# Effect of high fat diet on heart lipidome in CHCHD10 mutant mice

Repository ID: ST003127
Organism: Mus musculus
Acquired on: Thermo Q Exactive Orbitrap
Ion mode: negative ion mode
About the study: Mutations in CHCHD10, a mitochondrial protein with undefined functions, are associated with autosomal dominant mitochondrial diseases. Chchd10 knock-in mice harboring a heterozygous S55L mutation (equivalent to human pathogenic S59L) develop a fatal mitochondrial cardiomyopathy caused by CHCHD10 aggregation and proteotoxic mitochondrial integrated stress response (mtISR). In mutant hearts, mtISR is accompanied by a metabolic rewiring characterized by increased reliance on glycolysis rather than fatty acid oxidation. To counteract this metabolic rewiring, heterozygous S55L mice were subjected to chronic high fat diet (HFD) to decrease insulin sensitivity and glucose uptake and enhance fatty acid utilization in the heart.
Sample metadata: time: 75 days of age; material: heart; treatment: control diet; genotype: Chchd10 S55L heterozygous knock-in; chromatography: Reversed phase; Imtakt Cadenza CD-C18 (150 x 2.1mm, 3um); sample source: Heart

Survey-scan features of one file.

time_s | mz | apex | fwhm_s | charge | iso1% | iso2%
1186 | 1545.167 | 1.2e5 | 8 | - | - | -
1186 | 309.171 | 9.3e4 | 25 | - | - | -
1187 | 1516.164 | 1.8e5 | 9 | - | - | -
1187 | 845.633 | 1.3e5 | 13 | - | - | -
1187 | 852.604 | 1.0e5 | 12 | - | - | -
1187 | 906.625 | 9.7e4 | 9 | - | - | -
1187 | 822.621 | 6.8e4 | 10 | - | - | -
1187 | 250.144 | 5.4e4 | 20 | - | - | -
1188 | 820.620 | 4.5e5 | 15 | - | - | -
1188 | 923.646 | 3.1e5 | 17 | 1 | 67 | -
1188 | 1553.201 | 1.6e5 | 12 | 1 | 82 | -
1188 | 887.563 | 1.3e5 | 12 | - | - | -
1188 | 782.572 | 1.2e5 | 8 | - | - | -
1188 | 1590.149 | 1.0e5 | 7 | - | - | -
1188 | 242.176 | 8.9e4 | 3 | - | - | -
1188 | 1567.188 | 7.7e4 | 9 | - | - | -
1188 | 1542.181 | 7.4e4 | 5 | - | - | -
1189 | 861.633 | 5.5e5 | 17 | - | - | -
1189 | 1557.164 | 2.6e5 | 8 | - | - | -
1189 | 1579.221 | 1.9e5 | 8 | 1 | 62 | -
1189 | 1214.760 | 1.8e5 | 22 | - | - | -
1189 | 857.566 | 1.1e5 | 10 | - | - | -
1189 | 730.570 | 1.1e5 | 8 | - | - | -
1189 | 1528.187 | 6.8e4 | 9 | - | - | -
1190 | 866.591 | 2.5e5 | 16 | 1 | 56 | -
1190 | 1237.761 | 2.2e5 | 22 | 1 | 83 | 29
1190 | 872.654 | 1.9e5 | 15 | 1 | 60 | -
1190 | 1522.122 | 1.4e5 | 8 | 1 | 101 | 68
1190 | 1331.097 | 1.0e5 | 6 | - | - | -
1190 | 878.534 | 9.9e4 | 8 | - | - | -
1190 | 824.542 | 8.1e4 | 8 | 1 | 54 | -
1190 | 225.040 | 5.8e4 | 16 | - | - | -
1191 | 769.620 | 3.7e5 | 10 | 1 | 35 | -
1191 | 821.622 | 2.2e5 | 18 | - | - | -
1191 | 868.605 | 1.5e5 | 14 | 1 | 63 | -
1191 | 1263.073 | 1.3e5 | 9 | - | - | -
1191 | 847.696 | 1.1e5 | 9 | 1 | 34 | -
1191 | 586.497 | 1.1e5 | 8 | - | - | -
1191 | 1564.134 | 1.0e5 | 8 | 1 | 119 | -
1191 | 930.547 | 1.0e5 | 9 | 1 | 71 | -
1191 | 1305.084 | 7.5e4 | 3 | - | - | -
1191 | 1512.194 | 7.4e4 | 5 | - | - | -
1191 | 631.524 | 6.6e4 | 9 | - | - | -
1191 | 651.949 | 5.3e4 | 8 | - | - | -
1193 | 836.543 | 5.3e5 | 13 | 1 | 52 | -
1193 | 842.629 | 3.3e5 | 9 | 1 | 51 | -
1193 | 613.516 | 2.9e5 | 12 | 1 | 37 | -
1193 | 819.616 | 2.5e5 | 13 | - | - | -
1193 | 722.606 | 1.9e5 | 8 | 1 | 45 | -
1193 | 886.559 | 1.6e5 | 12 | - | - | -
1193 | 914.620 | 1.3e5 | 12 | - | - | -
1193 | 862.632 | 1.2e5 | 10 | - | - | -
1193 | 681.522 | 8.9e4 | 10 | 1 | 51 | -
1193 | 713.527 | 7.7e4 | 7 | - | - | -
1193 | 1496.105 | 7.5e4 | 9 | - | - | -
1193 | 862.521 | 4.9e4 | 7 | - | - | -
1194 | 695.504 | 4.6e5 | 10 | 1 | 49 | 15
1194 | 535.520 | 2.6e5 | 9 | 1 | 39 | -
1194 | 811.529 | 1.6e5 | 16 | - | - | -
1194 | 879.549 | 1.4e5 | 14 | - | - | -
1194 | 853.532 | 1.3e5 | 10 | 1 | 75 | -
1194 | 878.591 | 1.1e5 | 15 | - | - | -
1194 | 852.526 | 9.9e4 | 7 | - | - | -
1194 | 861.713 | 9.8e4 | 9 | - | - | -
1194 | 1233.733 | 8.2e4 | 8 | - | - | -
1194 | 629.556 | 8.0e4 | 5 | - | - | -
1194 | 746.513 | 7.8e4 | 9 | - | - | -
1194 | 581.892 | 7.1e4 | 6 | - | - | -
1194 | 582.568 | 7.1e4 | 6 | - | - | -
1194 | 847.573 | 6.8e4 | 7 | - | - | -
1194 | 919.586 | 6.3e4 | 8 | - | - | -
1194 | 828.577 | 6.2e4 | 9 | - | - | -
1195 | 798.602 | 1.8e5 | 14 | - | - | -
1195 | 994.599 | 1.7e5 | 12 | 1 | 60 | -
1195 | 625.553 | 1.7e5 | 10 | - | - | -
1195 | 942.586 | 1.4e5 | 8 | - | - | -
1195 | 626.557 | 1.1e5 | 7 | - | - | -
1195 | 869.648 | 1.1e5 | 8 | - | - | -
1195 | 965.620 | 1.1e5 | 10 | 1 | 63 | -
1195 | 1135.719 | 1.0e5 | 20 | - | - | -
1195 | 675.536 | 7.6e4 | 8 | - | - | -
1195 | 663.434 | 7.5e4 | 8 | - | - | -
1195 | 988.582 | 6.1e4 | 10 | - | - | -
1196 | 848.595 | 4.5e5 | 14 | - | - | -
1196 | 896.639 | 1.7e5 | 12 | - | - | -
1196 | 1331.820 | 1.3e5 | 9 | 1 | 93 | -
1196 | 904.532 | 7.1e4 | 9 | - | - | -
1196 | 1207.716 | 5.8e4 | 9 | - | - | -
1196 | 899.582 | 5.5e4 | 8 | - | - | -
1196 | 331.103 | 5.0e4 | 20 | - | - | -
1196 | 1249.815 | 5.0e4 | 15 | - | - | -
1196 | 1036.571 | 4.6e4 | 7 | - | - | -
1197 | 943.599 | 1.5e5 | 9 | - | - | -
1197 | 628.553 | 1.1e5 | 12 | - | - | -
1197 | 722.551 | 1.0e5 | 9 | 1 | 37 | -
1197 | 645.542 | 7.6e4 | 12 | - | - | -
1197 | 985.572 | 7.4e4 | 8 | - | - | -
1197 | 888.605 | 6.2e4 | 13 | - | - | -
1197 | 1348.812 | 5.9e4 | 7 | - | - | -
1197 | 920.640 | 5.5e4 | 7 | - | - | -
1197 | 819.537 | 4.9e4 | 10 | - | - | -
1198 | 860.544 | 1.6e5 | 19 | - | - | -
1198 | 760.566 | 8.0e4 | 7 | 1 | 51 | -
1198 | 799.606 | 6.8e4 | 17 | - | - | -
1198 | 870.565 | 5.9e4 | 7 | 1 | 51 | -
1198 | 1261.764 | 5.7e4 | 13 | 1 | 71 | -
1198 | 827.517 | 5.3e4 | 8 | - | - | -
1198 | 1183.718 | 4.8e4 | 6 | - | - | -
1198 | 851.516 | 4.7e4 | 8 | - | - | -
1200 | 825.607 | 4.2e5 | 8 | 1 | 68 | 24
1200 | 1564.166 | 1.0e5 | 7 | 1 | 121 | 67
1200 | 789.545 | 8.7e4 | 14 | - | - | -
1200 | 1136.724 | 8.0e4 | 13 | - | - | -
1200 | 906.518 | 6.5e4 | 6 | - | - | -
1200 | 929.527 | 6.4e4 | 6 | - | - | -
1200 | 845.610 | 4.9e4 | 10 | - | - | -
1200 | 892.565 | 4.3e4 | 8 | - | - | -
1201 | 861.541 | 2.7e5 | 8 | - | - | -
1201 | 912.536 | 1.8e5 | 7 | 1 | 51 | -
1201 | 898.581 | 1.1e5 | 23 | - | - | -
1201 | 766.570 | 1.1e5 | 28 | 1 | 42 | -
1201 | 1554.129 | 8.2e4 | 5 | 1 | 78 | -
1201 | 612.514 | 7.4e4 | 7 | - | - | -
1202 | 729.565 | 5.6e5 | 9 | 1 | 21 | -
1202 | 786.527 | 3.5e5 | 8 | 1 | 42 | -
1202 | 622.542 | 3.4e5 | 9 | 1 | 54 | -
1202 | 639.532 | 3.3e5 | 10 | 1 | 41 | -
1202 | 1199.794 | 1.5e5 | 12 | 1 | 72 | -
1202 | 1217.785 | 1.0e5 | 8 | 1 | 56 | -
1202 | 918.660 | 7.3e4 | 10 | 1 | 74 | -
1202 | 790.573 | 7.3e4 | 13 | - | - | -
1202 | 686.575 | 6.0e4 | 8 | - | - | -
1202 | 715.578 | 5.6e4 | 9 | - | - | -
1202 | 855.549 | 5.3e4 | 5 | - | - | -
1202 | 1506.145 | 5.2e4 | 8 | - | - | -
1202 | 934.656 | 5.1e4 | 9 | - | - | -
1203 | 782.571 | 3.8e5 | 12 | - | - | -
1203 | 803.521 | 1.7e5 | 14 | - | - | -
1203 | 1544.104 | 1.1e5 | 8 | 1 | 65 | 40
1203 | 1520.105 | 7.7e4 | 20 | - | - | -
1203 | 1249.309 | 6.7e4 | 8 | - | - | -
1204 | 1522.122 | 4.2e5 | 8 | 1 | 85 | 48
1204 | 1464.103 | 2.1e5 | 7 | 1 | 97 | 41
1204 | 1559.183 | 1.4e5 | 9 | 1 | 44 | -
1204 | 831.542 | 1.1e5 | 15 | - | - | -
1204 | 1529.200 | 7.8e4 | 13 | - | - | -
1204 | 1496.108 | 7.7e4 | 10 | 1 | 96 | -
1204 | 767.607 | 7.3e4 | 10 | - | - | -
1204 | 1281.080 | 4.7e4 | 7 | - | - | -
1205 | 1532.162 | 4.2e5 | 12 | 1 | 90 | 55
1205 | 931.639 | 2.4e5 | 10 | 1 | 57 | -
1205 | 842.532 | 2.1e5 | 14 | 1 | 65 | -
1205 | 932.492 | 1.3e5 | 9 | 1 | 42 | -
1205 | 744.015 | 1.3e5 | 10 | 1 | 45 | -
1205 | 745.078 | 1.0e5 | 10 | - | - | -
1205 | 893.491 | 9.8e4 | 10 | 1 | 77 | -
1205 | 1580.084 | 8.5e4 | 7 | - | - | -
1205 | 289.057 | 6.5e4 | 43 | - | - | -
1205 | 1575.088 | 6.1e4 | 10 | 1 | 119 | -
1205 | 1056.735 | 5.8e4 | 7 | - | - | -
1205 | 1267.988 | 4.9e4 | 8 | - | - | -
1205 | 1503.187 | 4.8e4 | 9 | - | - | -
1205 | 1474.119 | 4.7e4 | 7 | - | - | -
1207 | 828.518 | 4.1e5 | 12 | - | - | -
1207 | 874.512 | 3.1e5 | 12 | 1 | 56 | 19
1207 | 802.515 | 3.0e5 | 15 | - | - | -
1207 | 1540.133 | 2.8e5 | 8 | 1 | 80 | 34
1207 | 783.576 | 1.8e5 | 12 | 1 | 35 | -
1207 | 820.549 | 1.6e5 | 13 | - | - | -
1207 | 1178.780 | 1.3e5 | 9 | 1 | 74 | -
1207 | 896.506 | 1.1e5 | 20 | - | - | -
1207 | 473.283 | 8.8e4 | 66 | - | - | -
1207 | 1538.112 | 8.6e4 | 12 | 1 | 106 | -
1207 | 1488.099 | 8.1e4 | 10 | 1 | 95 | -
1207 | 768.611 | 6.2e4 | 9 | - | - | -
1207 | 950.542 | 4.3e4 | 9 | - | - | -
1208 | 908.639 | 3.4e5 | 10 | 1 | 61 | -
1208 | 868.645 | 2.6e5 | 10 | - | - | -
1208 | 1498.120 | 2.1e5 | 9 | 1 | 97 | 47
1208 | 804.518 | 1.6e5 | 13 | 1 | 32 | -
1208 | 976.696 | 1.6e5 | 10 | 1 | 53 | -
1208 | 892.641 | 1.2e5 | 10 | 1 | 87 | -
1208 | 897.517 | 1.1e5 | 17 | - | - | -
1208 | 949.525 | 1.0e5 | 13 | - | - | -
1208 | 942.503 | 1.0e5 | 15 | - | - | -
1208 | 859.540 | 8.5e4 | 9 | - | - | -
1208 | 889.483 | 8.3e4 | 13 | - | - | -
1208 | 936.583 | 8.2e4 | 9 | - | - | -
1208 | 844.481 | 8.2e4 | 12 | - | - | -
1208 | 745.107 | 7.0e4 | 10 | - | - | -
1208 | 885.551 | 7.0e4 | 40 | - | - | -
1208 | 870.499 | 6.3e4 | 17 | - | - | -
1208 | 741.596 | 6.0e4 | 9 | - | - | -
1208 | 281.248 | 5.7e4 | 9 | - | - | -
1209 | 875.686 | 5.7e5 | 10 | 1 | 55 | 17
1209 | 931.491 | 2.0e5 | 12 | - | - | -
1209 | 755.567 | 1.0e5 | 8 | - | - | -
1209 | 1581.084 | 9.1e4 | 10 | - | - | -
1209 | 1521.109 | 6.3e4 | 12 | - | - | -
1209 | 920.434 | 5.4e4 | 6 | 1 | 91 | -
